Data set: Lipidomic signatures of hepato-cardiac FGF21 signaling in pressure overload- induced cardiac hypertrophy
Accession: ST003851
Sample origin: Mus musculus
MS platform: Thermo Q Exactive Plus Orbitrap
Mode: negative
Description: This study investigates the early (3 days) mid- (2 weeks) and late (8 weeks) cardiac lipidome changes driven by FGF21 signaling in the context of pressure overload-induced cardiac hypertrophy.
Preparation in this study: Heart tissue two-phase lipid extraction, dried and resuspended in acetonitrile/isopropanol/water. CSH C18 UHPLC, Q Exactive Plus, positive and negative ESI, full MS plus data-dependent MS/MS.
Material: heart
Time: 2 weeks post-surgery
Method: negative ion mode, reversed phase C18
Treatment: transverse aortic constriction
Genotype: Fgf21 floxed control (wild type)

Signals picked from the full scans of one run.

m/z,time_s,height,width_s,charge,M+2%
649.0320,585,6.9e4,15,-,-
777.6138,586,3.2e5,8,1,16
838.5973,586,2.2e5,11,1,-
519.0271,586,1.0e5,27,-,-
230.9875,586,7.9e4,11,-,-
593.0259,586,7.6e4,8,-,-
224.9980,586,7.0e4,4,-,-
605.0440,586,6.8e4,29,-,-
259.0011,586,1.6e5,24,-,-
170.9863,586,1.5e5,34,-,-
369.0000,586,9.7e4,6,-,-
176.9970,586,9.5e4,29,-,-
152.9957,586,9.4e4,8,-,-
194.9878,586,8.6e4,27,-,-
473.0054,586,8.0e4,31,-,-
794.5640,586,7.4e4,3,-,-
609.0388,586,7.4e4,8,-,-
633.0375,586,7.4e4,66,-,-
483.0092,586,7.3e4,62,-,-
255.0262,586,6.9e4,27,-,-
399.0270,586,6.8e4,27,-,-
483.0456,586,6.6e4,36,-,-
818.5727,587,3.6e5,6,1,-
198.9409,587,8.7e4,22,-,-
223.0194,587,6.8e4,25,-,-
865.6061,588,1.1e5,10,-,-
746.5141,588,1.1e5,16,-,-
897.4597,588,8.3e4,9,-,-
771.5754,588,3.2e5,11,-,-
726.5472,588,2.9e5,9,1,-
770.5595,588,2.1e5,4,-,-
945.5727,588,1.7e5,18,1,-
245.0041,588,7.0e4,8,-,-
772.5297,589,9.8e4,15,-,-
301.0120,589,7.8e4,63,-,-
772.5608,589,6.5e4,5,-,-
173.9251,590,1.7e5,16,-,-
884.5446,590,1.2e5,10,-,-
821.5676,590,1.1e5,10,-,-
772.5964,590,9.4e4,9,-,-
